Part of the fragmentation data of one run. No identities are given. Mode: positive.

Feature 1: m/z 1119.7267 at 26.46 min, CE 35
439.2239: 43%
507.2131: 25%
724.4698: 100%
755.6926: 13%
796.2292: 7%
808.8282: 28%
817.4570: 5%
837.7531: 9%
853.1090: 28%
951.1293: 15%
953.4631: 18%
1075.2886: 22%
1085.2825: 23%
1086.7725: 32%

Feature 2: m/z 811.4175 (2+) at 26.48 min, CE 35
665.8483: 7%
666.5456: 8%
680.0953: 44%
681.1105: 8%
722.6065: 14%
736.6138: 100%
737.6237: 15%
787.8740: 12%
788.7326: 12%
793.1271: 6%
801.7187: 7%
1065.4554: 8%
1066.5308: 4%
1164.5605: 14%
1165.5961: 9%
1221.6677: 6%

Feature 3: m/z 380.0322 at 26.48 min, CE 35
311.1977: 14%
311.9648: 100%

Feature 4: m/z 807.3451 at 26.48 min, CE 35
613.1629: 42%
645.1630: 50%
652.1557: 5%
684.1409: 12%
775.1809: 100%

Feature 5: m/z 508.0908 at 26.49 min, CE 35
167.0650: 6%
203.1260: 6%
208.0169: 5%
225.0538: 7%
260.2645: 8%
264.2455: 5%
286.2368: 8%
297.9469: 6%
321.9305: 7%
343.2515: 7%
365.3144: 5%
383.1617: 7%
395.9191: 6%
415.4423: 13%
422.0775: 5%
426.7675: 24%
427.4099: 9%
430.0855: 6%
435.5315: 6%
442.9068: 5%
444.8610: 13%
446.9501: 6%
448.1382: 7%
454.3978: 7%
460.1732: 8%
462.0484: 21%
463.1517: 12%
463.9522: 6%
465.9869: 6%
472.3376: 9%
475.3351: 22%
476.0143: 79%
479.9579: 8%
490.1260: 80%
491.0132: 7%
491.9907: 100%

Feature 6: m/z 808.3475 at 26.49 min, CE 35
613.2216: 36%
614.3195: 12%
645.2217: 34%
646.2311: 8%
652.2313: 5%
684.1956: 9%
775.2755: 100%
776.2717: 36%

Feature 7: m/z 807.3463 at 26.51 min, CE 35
613.2468: 35%
645.1207: 31%
652.2441: 4%
684.2360: 7%
775.1906: 100%

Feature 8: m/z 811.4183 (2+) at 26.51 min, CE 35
666.0944: 16%
680.0826: 45%
681.0373: 10%
722.6179: 13%
736.5942: 100%
737.4748: 19%
787.8453: 10%
788.6101: 12%
793.2109: 5%
794.1130: 6%
802.0699: 5%
994.3653: 4%
1065.4490: 6%
1164.5162: 15%
1165.4907: 9%
1221.6863: 7%

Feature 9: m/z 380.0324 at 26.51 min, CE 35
311.2397: 10%
311.9520: 100%

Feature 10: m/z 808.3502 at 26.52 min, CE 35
613.1794: 36%
614.2343: 17%
645.1707: 23%
646.2037: 11%
652.2331: 4%
684.1393: 8%
685.2120: 4%
775.1992: 100%
776.3303: 60%

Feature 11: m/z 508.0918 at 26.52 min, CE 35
284.0543: 5%
286.1335: 5%
297.0242: 4%
306.1514: 8%
326.2601: 6%
335.2779: 9%
343.0541: 6%
370.9380: 5%
377.7636: 4%
400.9424: 6%
401.9026: 5%
424.3507: 4%
435.3315: 11%
445.1579: 4%
447.6529: 4%
448.3293: 5%
458.9681: 10%
462.4959: 25%
464.2817: 5%
465.4893: 4%
466.0966: 10%
471.2005: 5%
472.4980: 4%
475.4207: 7%
476.0433: 100%
480.2791: 8%
489.4875: 12%
490.2043: 68%
491.0589: 27%
492.0151: 46%
499.0874: 9%

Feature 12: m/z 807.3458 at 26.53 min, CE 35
613.1873: 34%
645.2596: 23%
652.2946: 5%
684.1972: 7%
775.2210: 100%

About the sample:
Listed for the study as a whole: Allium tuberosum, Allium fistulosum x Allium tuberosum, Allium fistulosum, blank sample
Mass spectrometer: LTQ-FT (Thermo Fisher Scientific)
Sample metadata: cultivar: Kinumidori; tissue: leaf; organism: Allium tuberosum
Project: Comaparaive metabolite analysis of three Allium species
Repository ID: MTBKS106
